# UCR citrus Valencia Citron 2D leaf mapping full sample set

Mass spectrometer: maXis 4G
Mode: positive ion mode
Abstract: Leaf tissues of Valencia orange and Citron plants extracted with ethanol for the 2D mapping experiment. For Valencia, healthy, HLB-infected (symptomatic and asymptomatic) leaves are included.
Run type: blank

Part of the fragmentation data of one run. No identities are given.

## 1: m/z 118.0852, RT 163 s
mass = [108.0402, 118.0862];
i = [140, 999];

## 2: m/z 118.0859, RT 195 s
mass = [102.0519, 118.0853];
i = [71, 999];

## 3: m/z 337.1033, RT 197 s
mass = [143.1210, 150.0494, 221.1466, 235.0502, 244.8754, 251.0809, 258.9669, 265.2187, 273.0703, 274.9553, 286.9069, 291.1095, 296.0998, 297.9186, 309.9978, 311.9094, 314.9283, 321.2231, 327.0428, 334.9156, 337.1004];
i = [71, 115, 110, 119, 106, 124, 155, 150, 57, 124, 110, 80, 57, 80, 84, 62, 88, 84, 119, 164, 999];

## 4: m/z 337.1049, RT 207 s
mass = [153.0710, 180.9865, 214.9644, 300.3321, 300.9412, 301.8779, 307.0474, 330.9600, 331.2221, 337.1032];
i = [161, 87, 143, 56, 96, 100, 91, 96, 87, 999];

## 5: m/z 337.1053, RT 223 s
mass = [156.9800, 162.9303, 177.0544, 194.9537, 195.0222, 202.9515, 203.8475, 233.0488, 234.1032, 235.9852, 242.0408, 246.9894, 256.9085, 278.9698, 295.0583, 300.0301, 306.9126, 337.1034];
i = [124, 148, 94, 129, 158, 99, 143, 114, 64, 109, 104, 94, 198, 109, 89, 139, 124, 999];

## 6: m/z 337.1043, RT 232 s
mass = [117.0899, 129.0489, 143.9987, 219.8758, 232.0449, 232.9205, 233.1512, 242.9560, 243.1077, 243.9736, 246.9612, 253.9960, 258.0269, 259.8937, 278.0510, 279.0425, 280.9213, 284.9881, 298.9623, 301.1549, 303.1285, 311.0115, 314.9411, 314.9807, 319.9526, 322.9005, 333.0275, 337.1036];
i = [134, 170, 129, 51, 101, 106, 120, 129, 189, 147, 110, 157, 138, 97, 129, 92, 74, 143, 87, 106, 120, 97, 78, 152, 97, 92, 115, 999];

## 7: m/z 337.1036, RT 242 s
mass = [107.0824, 168.9449, 174.0067, 194.0071, 202.8606, 207.9996, 233.0815, 242.9146, 247.8558, 252.9887, 256.0445, 262.9131, 265.9262, 266.9745, 270.9197, 275.1357, 275.1544, 278.9099, 282.0649, 292.9621, 294.1548, 295.0475, 296.0332, 300.8032, 301.1400, 308.1040, 313.9021, 337.1055];
i = [127, 94, 71, 75, 118, 104, 132, 104, 108, 90, 104, 113, 127, 137, 99, 113, 118, 122, 132, 108, 99, 104, 170, 127, 104, 99, 108, 999];

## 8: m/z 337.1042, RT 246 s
mass = [97.9914, 99.9902, 159.0048, 166.9530, 172.9479, 194.0100, 201.9637, 202.8902, 206.0180, 215.0219, 229.0511, 274.0262, 283.0577, 283.9110, 283.9369, 286.9311, 290.0058, 294.0794, 303.1126, 312.9411, 313.1531, 319.0810, 323.9799, 325.4003, 327.0579, 328.9920, 329.2097, 337.1025];
i = [117, 102, 70, 80, 62, 91, 99, 84, 95, 59, 66, 128, 77, 77, 121, 95, 80, 73, 77, 66, 95, 91, 80, 73, 135, 77, 77, 999];

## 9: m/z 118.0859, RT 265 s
mass = [103.9408, 118.0860];
i = [89, 999];

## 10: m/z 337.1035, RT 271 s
mass = [132.9877, 184.9474, 187.0278, 196.9599, 202.0612, 202.1102, 205.0781, 209.0666, 219.9875, 238.8905, 243.0387, 270.0304, 298.1435, 299.1134, 303.0043, 314.9277, 314.9743, 321.9077, 327.4026, 329.1947, 334.9087, 337.1008];
i = [72, 65, 55, 123, 51, 99, 68, 55, 58, 44, 123, 106, 65, 78, 99, 48, 68, 55, 106, 72, 78, 999];

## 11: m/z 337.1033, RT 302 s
mass = [83.0849, 123.0400, 145.9765, 203.8854, 206.9717, 219.8694, 230.9318, 233.0867, 241.0036, 251.0524, 251.1490, 256.0488, 257.1080, 258.0123, 259.0233, 260.0277, 262.9402, 270.9503, 273.9928, 288.0605, 289.1785, 290.8811, 297.9336, 311.0076, 313.9926, 327.9106, 333.9395, 337.1047];
i = [88, 97, 110, 102, 195, 57, 75, 84, 124, 150, 106, 80, 93, 93, 124, 106, 150, 84, 80, 80, 128, 88, 146, 75, 115, 102, 75, 999];

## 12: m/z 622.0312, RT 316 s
mass = [116.9720, 162.9996, 186.0177, 201.1247, 228.9079, 233.0141, 235.0238, 238.9490, 247.9298, 267.9859, 290.9269, 322.9788, 333.9479, 388.9034, 393.9641, 460.8585, 482.8759, 514.8877, 525.9131, 527.7560, 540.0159, 557.9801, 622.0374];
i = [123, 119, 93, 123, 89, 47, 144, 68, 59, 93, 89, 59, 102, 72, 186, 80, 93, 72, 114, 85, 89, 114, 999];

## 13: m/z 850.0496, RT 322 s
mass = [154.9916, 173.9904, 174.9998, 175.9943, 182.9704, 236.9512, 247.9435, 319.9361, 326.9437, 328.9670, 344.9509, 359.9655, 459.9448, 485.7910, 492.8261, 501.0006, 553.9072, 565.9517, 612.7351, 660.7704, 668.0497, 695.9908, 704.0116, 737.9844, 807.9976, 808.9982, 810.0073, 832.9968];
i = [91, 87, 110, 137, 219, 82, 110, 105, 91, 87, 82, 73, 55, 137, 119, 78, 123, 59, 110, 91, 119, 68, 87, 73, 999, 137, 68, 68];

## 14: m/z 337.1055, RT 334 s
mass = [155.0205, 184.1299, 187.0195, 205.0625, 207.9917, 209.9674, 225.0421, 233.9926, 235.0922, 240.1618, 247.0951, 248.8964, 270.1573, 303.2918, 318.0526, 329.2342, 330.9214, 337.1035];
i = [114, 90, 38, 124, 107, 48, 45, 100, 62, 59, 152, 62, 69, 96, 52, 117, 59, 999];

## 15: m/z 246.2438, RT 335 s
mass = [88.0749, 106.0865, 112.9941, 115.0547, 157.0031, 162.0188, 178.9998, 201.0141, 204.0146, 210.0501, 211.0252, 217.0055, 225.9093, 228.2308, 233.1210, 235.0586, 239.1714, 239.9416, 243.0271, 246.2437];
i = [47, 37, 35, 39, 63, 63, 37, 37, 37, 37, 31, 51, 45, 33, 39, 33, 49, 35, 39, 999];

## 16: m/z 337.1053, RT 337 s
mass = [143.0976, 162.0649, 168.9777, 183.1145, 194.9980, 204.0203, 222.0001, 227.1370, 232.9288, 233.0654, 241.9875, 252.9531, 254.9774, 260.0391, 273.0681, 275.9559, 278.1117, 307.8727, 311.1961, 316.9351, 330.8863, 335.0658, 337.1019];
i = [90, 83, 140, 102, 106, 90, 94, 90, 79, 90, 79, 87, 72, 79, 87, 98, 102, 75, 72, 64, 87, 90, 999];

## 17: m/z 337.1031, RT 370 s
mass = [97.0454, 142.9989, 192.0130, 217.1199, 226.1346, 237.0440, 239.0617, 251.0439, 271.9087, 283.1031, 292.9467, 314.2187, 316.0522, 316.9790, 331.2130];
i = [787, 878, 848, 969, 515, 575, 606, 726, 606, 696, 515, 636, 999, 818, 484];

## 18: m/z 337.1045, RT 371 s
mass = [172.9106, 177.0028, 204.0171, 248.0913, 251.9668, 263.0599, 267.9123, 268.1277, 270.9081, 275.1088, 295.0278, 295.0689, 298.0518, 305.0923, 308.8892, 308.9110, 309.2047, 312.9993, 313.2151, 318.9868, 323.9561, 332.2322, 335.2426, 337.1008];
i = [68, 68, 119, 131, 68, 114, 110, 59, 76, 119, 93, 89, 89, 55, 72, 123, 93, 102, 102, 68, 135, 80, 127, 999];

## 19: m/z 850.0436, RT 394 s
mass = [123.0775, 183.9508, 226.9764, 230.9241, 233.9764, 241.9432, 243.8848, 244.9324, 247.9251, 254.9727, 259.9481, 272.9503, 353.9649, 368.9650, 396.8815, 484.9202, 515.9484, 538.9285, 628.8879, 634.9050, 670.9949, 695.9872, 768.8026, 801.0166, 808.0051, 809.0109, 809.9795, 827.9368];
i = [98, 71, 89, 89, 98, 84, 98, 71, 111, 62, 67, 84, 62, 169, 80, 75, 62, 71, 53, 75, 80, 58, 58, 67, 999, 142, 84, 71];

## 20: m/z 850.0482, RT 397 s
mass = [206.9693, 245.9365, 246.9229, 299.9253, 319.9362, 358.9406, 359.9432, 431.9544, 441.9955, 451.9550, 453.9319, 468.5581, 495.5240, 541.9452, 583.9548, 586.7385, 664.4891, 675.9685, 701.9100, 704.5121, 714.8704, 722.0356, 747.0518, 807.9984, 808.1092, 809.0107, 813.0286, 850.0452];
i = [126, 107, 84, 89, 98, 126, 229, 103, 103, 327, 107, 112, 121, 89, 117, 93, 126, 140, 98, 149, 117, 84, 84, 999, 103, 168, 89, 196];

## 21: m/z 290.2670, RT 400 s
mass = [97.0626, 98.0219, 116.9950, 123.0482, 135.1163, 143.0949, 146.0089, 156.0621, 166.0142, 187.1269, 189.0392, 193.9396, 196.0524, 211.0716, 211.1034, 220.0210, 242.2455, 243.0928, 246.2487, 247.1236, 262.9104, 264.1983, 267.0004, 272.2628, 283.9252, 290.2688];
i = [89, 92, 61, 89, 68, 98, 65, 92, 58, 101, 34, 117, 80, 89, 37, 55, 295, 138, 58, 86, 55, 68, 77, 123, 98, 999];

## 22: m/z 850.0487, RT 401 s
mass = [175.9906, 177.9982, 185.9442, 245.9098, 276.9834, 348.8179, 352.9593, 368.8227, 387.0010, 433.9693, 449.9704, 463.0003, 471.9393, 472.9597, 482.5169, 486.3142, 543.9486, 556.0923, 556.8655, 569.9807, 616.0303, 642.7200, 650.3251, 675.9761, 764.9142, 807.9917, 809.0114, 850.0364];
i = [165, 115, 120, 105, 100, 100, 155, 80, 130, 95, 105, 95, 90, 100, 135, 105, 110, 160, 105, 80, 175, 130, 80, 175, 130, 999, 170, 225];

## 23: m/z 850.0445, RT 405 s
mass = [198.9459, 227.9253, 227.9554, 265.9508, 266.9275, 268.9084, 299.9288, 307.0283, 337.9405, 360.9406, 419.9924, 431.9461, 451.9578, 512.9694, 603.0271, 653.9388, 675.9785, 716.7427, 733.6243, 734.0247, 743.0520, 752.1157, 793.0346, 807.7975, 807.9959, 809.0206, 810.8243, 850.0498];
i = [91, 76, 69, 95, 107, 54, 117, 63, 79, 54, 107, 72, 139, 50, 44, 50, 85, 50, 54, 54, 104, 47, 47, 91, 999, 60, 57, 98];

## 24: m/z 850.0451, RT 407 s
mass = [234.9594, 243.9827, 297.9049, 368.9308, 372.7010, 391.9357, 393.1104, 412.9241, 482.9937, 499.0894, 544.0589, 571.8729, 619.8163, 675.9888, 680.8066, 681.0206, 695.4570, 704.3127, 726.9446, 729.8737, 751.3943, 808.0048, 808.1449, 808.9478, 809.0208, 809.9956, 810.9825, 850.0501];
i = [100, 85, 90, 110, 115, 125, 110, 95, 75, 95, 75, 135, 80, 201, 75, 105, 110, 115, 90, 85, 115, 999, 130, 206, 216, 176, 105, 457];

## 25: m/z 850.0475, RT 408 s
mass = [164.9862, 166.9537, 196.1004, 210.8866, 227.9268, 248.9116, 253.0475, 253.9240, 254.9769, 265.9897, 271.0113, 321.9265, 416.8456, 431.9481, 476.9118, 543.9683, 573.7663, 576.8207, 668.3614, 676.0166, 693.9820, 721.0278, 807.9928, 808.0982, 808.4574, 809.0040, 809.9915, 814.1390];
i = [73, 69, 69, 85, 77, 77, 89, 104, 112, 89, 85, 127, 96, 112, 73, 81, 66, 69, 77, 204, 89, 73, 999, 96, 104, 208, 93, 77];

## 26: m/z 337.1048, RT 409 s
mass = [145.0208, 146.9560, 149.0563, 187.0312, 192.0949, 194.9843, 196.8608, 206.0586, 206.9555, 223.2001, 246.9464, 247.0694, 249.0347, 259.0233, 261.0043, 271.9991, 279.0352, 283.9420, 288.9550, 300.9502, 305.9413, 312.9453, 314.0648, 317.2003, 335.1808, 335.2620, 337.1022];
i = [124, 129, 107, 53, 102, 80, 49, 89, 115, 98, 89, 142, 75, 115, 107, 80, 62, 164, 93, 80, 120, 89, 142, 115, 71, 98, 999];

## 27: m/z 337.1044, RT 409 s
mass = [159.0071, 223.0009, 241.1078, 267.0153, 282.0798, 286.0492, 296.0594, 303.1579, 304.8419, 309.0205, 312.8623, 313.0940, 324.0922, 333.0524, 335.0284, 337.1033];
i = [59, 94, 76, 114, 73, 101, 55, 69, 132, 73, 42, 55, 80, 49, 111, 999];

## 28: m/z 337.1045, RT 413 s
mass = [111.0792, 143.0612, 159.1059, 187.0341, 198.0080, 198.8791, 219.8659, 225.0267, 232.0553, 234.0149, 239.0023, 243.0507, 244.9298, 247.0411, 249.0867, 250.1081, 255.9505, 258.0439, 291.1371, 297.9759, 304.8701, 307.1784, 308.0695, 320.8572, 321.0158, 322.1080, 335.2054, 337.1049];
i = [97, 114, 105, 89, 63, 93, 93, 76, 63, 105, 72, 156, 143, 131, 110, 126, 110, 84, 67, 67, 72, 63, 105, 67, 101, 101, 110, 999];

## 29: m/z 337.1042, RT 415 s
mass = [124.9598, 168.0325, 168.1070, 182.0904, 190.9922, 192.9614, 195.0499, 202.1052, 208.9525, 214.0895, 218.9831, 219.8692, 244.0429, 245.9426, 248.1115, 253.2046, 256.0784, 268.9539, 273.9612, 276.8803, 293.9581, 299.0755, 301.0277, 319.9864, 331.2187, 331.9055, 337.1030];
i = [62, 40, 76, 62, 105, 87, 72, 119, 90, 76, 69, 54, 80, 62, 58, 109, 119, 69, 72, 105, 83, 105, 123, 112, 51, 87, 999];

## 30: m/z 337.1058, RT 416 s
mass = [99.9800, 116.9838, 142.0179, 144.0464, 168.9219, 177.1593, 195.0209, 195.0818, 231.0325, 234.9809, 237.8657, 253.9899, 268.2678, 268.9523, 278.8981, 286.1411, 308.9919, 312.2228, 312.9364, 313.1014, 313.2039, 313.9585, 314.9312, 323.2589, 325.0626, 329.1753, 334.9015, 337.1068];
i = [100, 91, 96, 196, 132, 150, 110, 114, 114, 114, 105, 114, 87, 100, 105, 114, 100, 173, 87, 96, 82, 146, 160, 114, 110, 82, 82, 999];

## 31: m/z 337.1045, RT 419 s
mass = [111.1221, 124.0396, 141.9558, 199.0657, 203.0217, 209.0152, 210.0458, 221.0098, 231.0246, 233.0715, 263.0289, 273.0337, 299.9870, 321.0319, 335.1735, 335.1979, 337.1058];
i = [96, 109, 113, 70, 96, 65, 65, 135, 96, 83, 83, 144, 83, 87, 79, 92, 999];

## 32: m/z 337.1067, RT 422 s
mass = [83.0831, 90.9777, 139.0798, 171.0083, 175.0647, 189.0647, 197.0769, 207.0530, 211.0529, 223.0315, 231.1058, 232.9680, 246.0876, 247.0854, 257.0968, 272.7129, 275.1543, 290.9657, 297.8909, 301.9599, 302.9216, 304.1337, 306.9146, 317.2127, 324.1634, 328.2729, 333.0471, 337.1018];
i = [100, 48, 93, 114, 69, 86, 90, 76, 118, 73, 114, 52, 80, 93, 45, 48, 86, 114, 76, 104, 86, 48, 76, 66, 62, 55, 69, 999];

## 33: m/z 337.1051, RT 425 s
mass = [101.0583, 134.9933, 145.0160, 149.0485, 155.1001, 156.9898, 168.0109, 212.9886, 229.9109, 254.0169, 258.8780, 277.9970, 289.1254, 291.0580, 291.9708, 307.1327, 314.2944, 317.6635, 321.3994, 334.9252, 337.1053];
i = [75, 94, 60, 100, 60, 54, 63, 63, 54, 48, 57, 75, 66, 54, 136, 75, 97, 69, 81, 75, 999];

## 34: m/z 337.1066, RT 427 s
mass = [101.0572, 134.9902, 151.0037, 193.0807, 195.0011, 233.8637, 253.0151, 274.9472, 276.0623, 293.1075, 298.9045, 334.8946, 335.0409, 335.2180, 337.1050];
i = [66, 86, 90, 136, 99, 45, 107, 99, 103, 82, 119, 70, 62, 74, 999];

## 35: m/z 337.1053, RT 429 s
mass = [155.0112, 175.0181, 188.9916, 190.0765, 204.9306, 223.0103, 226.0182, 232.0647, 241.0461, 253.1503, 261.0575, 281.2622, 294.0656, 294.8627, 307.0128, 316.2209, 318.8913, 319.8250, 324.8208, 335.3056, 337.1039];
i = [51, 78, 65, 102, 72, 85, 61, 61, 95, 75, 136, 75, 92, 58, 72, 95, 37, 44, 48, 37, 999];

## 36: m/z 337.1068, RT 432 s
mass = [87.0407, 132.9883, 183.9594, 195.0244, 209.9318, 216.9975, 231.0333, 253.1066, 262.9367, 273.0281, 279.1001, 299.1412, 299.9985, 302.0356, 305.2141, 311.1159, 311.9431, 316.9172, 323.0999, 324.9539, 325.1049, 325.2032, 331.0756, 332.9721, 333.9690, 335.1440, 337.1036];
i = [93, 84, 102, 129, 120, 133, 93, 75, 93, 71, 138, 75, 67, 182, 80, 107, 120, 155, 67, 107, 102, 93, 120, 93, 115, 71, 999];

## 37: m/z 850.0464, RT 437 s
mass = [165.9274, 175.9889, 186.2120, 211.1009, 245.9394, 257.9213, 257.9693, 319.9319, 348.9676, 389.1316, 433.7920, 502.1725, 502.8625, 528.1061, 563.9331, 563.9673, 573.0564, 616.0336, 652.9430, 678.7318, 719.0049, 765.9846, 808.0013, 809.0031, 809.9860, 812.3793, 823.9586, 850.0425];
i = [87, 82, 105, 132, 100, 146, 59, 105, 87, 59, 59, 141, 110, 110, 64, 100, 110, 59, 87, 68, 119, 105, 999, 110, 78, 73, 87, 237];

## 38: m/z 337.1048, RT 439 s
mass = [132.9934, 141.0965, 176.9667, 177.0066, 177.0508, 188.9977, 202.9727, 203.0567, 209.9511, 238.0164, 239.1522, 249.9559, 265.0939, 267.7067, 270.2151, 275.9502, 277.1070, 297.0320, 298.1442, 301.0817, 301.1191, 311.0357, 311.9153, 313.9372, 316.0464, 317.1218, 323.0298, 337.1036];
i = [87, 62, 80, 76, 62, 73, 69, 73, 62, 109, 58, 69, 62, 171, 58, 80, 69, 76, 69, 69, 84, 65, 116, 94, 84, 65, 80, 999];

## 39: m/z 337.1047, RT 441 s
mass = [97.9873, 115.9986, 118.0699, 162.0058, 179.0672, 202.8724, 224.9804, 229.9958, 234.0554, 247.1686, 279.1148, 288.1427, 293.1146, 293.9809, 317.1481, 337.1051];
i = [53, 87, 97, 97, 101, 92, 97, 68, 97, 140, 101, 106, 77, 121, 111, 999];

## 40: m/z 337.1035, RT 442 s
mass = [117.9977, 150.0707, 177.8374, 186.1473, 191.8811, 195.1008, 207.0687, 221.0701, 237.0135, 243.0177, 248.0918, 250.8610, 254.0362, 274.0712, 280.0441, 281.0490, 295.9681, 297.9993, 299.8773, 320.1336, 331.2019, 337.1069];
i = [105, 74, 43, 40, 89, 148, 123, 46, 58, 68, 74, 83, 83, 58, 55, 40, 86, 68, 71, 77, 58, 999];

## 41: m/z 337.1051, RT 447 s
mass = [123.0915, 131.0304, 147.0410, 173.0116, 194.1254, 253.0550, 265.0822, 265.9003, 274.0880, 292.8838, 295.0064, 302.3037, 303.2991, 320.8759, 322.6832, 329.2080, 333.9505, 334.8199, 335.2225, 335.2954, 337.1046];
i = [110, 129, 95, 72, 136, 87, 91, 61, 68, 49, 132, 68, 76, 83, 57, 72, 68, 79, 91, 64, 999];

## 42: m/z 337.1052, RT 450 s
mass = [123.0410, 125.0245, 166.0332, 183.0356, 215.0240, 235.1612, 251.9795, 261.0504, 263.0296, 270.9015, 275.1594, 291.1147, 295.0261, 317.9532, 328.9281, 337.1053];
i = [124, 96, 57, 71, 121, 68, 89, 121, 57, 60, 64, 100, 85, 82, 68, 999];

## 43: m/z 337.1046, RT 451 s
mass = [145.0148, 168.9420, 205.9956, 206.1252, 226.9732, 236.8790, 259.9539, 275.1570, 276.1691, 288.1665, 302.1628, 310.2601, 319.1213, 329.6681, 337.1042];
i = [58, 65, 79, 68, 68, 79, 79, 51, 99, 86, 41, 72, 62, 72, 999];

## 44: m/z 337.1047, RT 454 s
mass = [147.0309, 163.0259, 191.9818, 193.1620, 220.9831, 236.0149, 237.0002, 264.0442, 274.9155, 276.8533, 276.8764, 279.0859, 286.9561, 290.0563, 301.0126, 314.7115, 321.2089, 325.8790, 329.9364, 333.1379, 333.9679, 337.1046];
i = [85, 89, 68, 97, 89, 119, 114, 68, 93, 51, 85, 106, 80, 127, 169, 97, 68, 68, 123, 51, 68, 999];

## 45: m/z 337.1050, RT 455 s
mass = [107.0875, 155.1061, 205.9724, 211.1013, 220.9601, 254.9803, 255.1348, 261.0345, 268.0180, 270.8745, 274.9756, 276.8566, 277.1322, 284.9218, 303.8856, 311.1574, 315.0160, 315.1153, 315.9633, 316.1299, 321.9821, 337.1022];
i = [162, 118, 98, 113, 148, 79, 197, 93, 138, 84, 162, 123, 108, 113, 89, 79, 103, 84, 217, 103, 123, 999];

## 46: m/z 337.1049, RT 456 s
mass = [132.9893, 136.9211, 163.9663, 219.8661, 225.9636, 229.0062, 270.9826, 272.0975, 275.1457, 278.9040, 288.9987, 292.8918, 297.9829, 303.1531, 311.1922, 319.0334, 324.0638, 335.1825, 335.2228, 335.2933, 337.1023];
i = [172, 86, 126, 66, 101, 131, 76, 121, 121, 86, 161, 141, 146, 146, 81, 106, 96, 66, 172, 121, 999];

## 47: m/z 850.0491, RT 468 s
mass = [217.0292, 221.9544, 232.9272, 236.9574, 245.9427, 289.9261, 319.9418, 339.9475, 368.9785, 377.0278, 393.0743, 469.9620, 476.7723, 543.9397, 551.1115, 563.9748, 581.9820, 613.8490, 635.0347, 635.9680, 648.7932, 675.9843, 752.6931, 805.9991, 807.9945, 808.9940, 844.6567, 850.0407];
i = [59, 99, 92, 59, 85, 79, 66, 59, 72, 53, 82, 56, 76, 56, 76, 148, 62, 66, 66, 62, 59, 168, 82, 62, 999, 237, 72, 158];

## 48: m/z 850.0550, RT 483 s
mass = [136.9160, 196.0137, 208.0975, 212.9221, 246.9149, 248.9160, 319.9361, 342.8950, 379.9319, 470.9461, 562.0431, 583.9700, 585.0649, 655.9827, 659.6508, 670.9122, 708.0089, 768.0199, 806.0164, 807.0669, 807.8801, 807.9985, 808.9927, 810.0028, 812.0442, 819.0469, 846.5296, 850.0663];
i = [57, 65, 61, 106, 94, 82, 73, 65, 69, 69, 94, 118, 82, 73, 53, 86, 69, 110, 53, 73, 139, 999, 118, 143, 82, 126, 155, 151];

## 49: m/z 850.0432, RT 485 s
mass = [154.9993, 224.1333, 236.9646, 297.9323, 350.0633, 354.9328, 355.9616, 357.9085, 377.8594, 456.0154, 469.9715, 486.5472, 634.9360, 635.9653, 649.9683, 675.9749, 676.9764, 723.4877, 734.0805, 746.0742, 807.9197, 808.0049, 808.9522, 808.9933, 810.0073, 824.0577, 847.1097, 850.0528];
i = [70, 91, 63, 77, 63, 102, 67, 81, 74, 67, 91, 91, 67, 91, 84, 109, 74, 119, 70, 70, 74, 999, 91, 161, 109, 74, 67, 287];

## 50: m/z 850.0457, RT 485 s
mass = [135.0859, 173.9917, 181.0857, 236.9620, 243.9473, 246.9186, 246.9614, 252.8503, 278.8431, 287.0889, 351.0318, 359.9254, 416.9763, 451.9512, 570.7574, 612.8483, 662.1125, 675.9988, 705.9920, 737.5176, 774.9715, 797.4510, 804.9385, 807.9330, 807.9916, 809.0015, 829.6000, 850.0493];
i = [72, 69, 79, 60, 91, 72, 63, 79, 76, 79, 60, 63, 82, 63, 69, 72, 66, 107, 69, 85, 66, 126, 69, 79, 999, 192, 132, 240];

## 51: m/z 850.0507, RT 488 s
mass = [177.0213, 236.9590, 243.9408, 248.9211, 255.9652, 283.8319, 299.9247, 319.9360, 339.9614, 359.9454, 396.2240, 398.3658, 410.9335, 422.8365, 440.9213, 452.9530, 544.9622, 635.9174, 655.4930, 675.9733, 677.2966, 690.9564, 705.2416, 807.9044, 807.9965, 808.1009, 809.0177, 850.0498];
i = [97, 79, 83, 102, 97, 97, 83, 88, 92, 79, 92, 153, 79, 92, 120, 157, 88, 97, 236, 92, 97, 83, 106, 83, 999, 116, 250, 296];
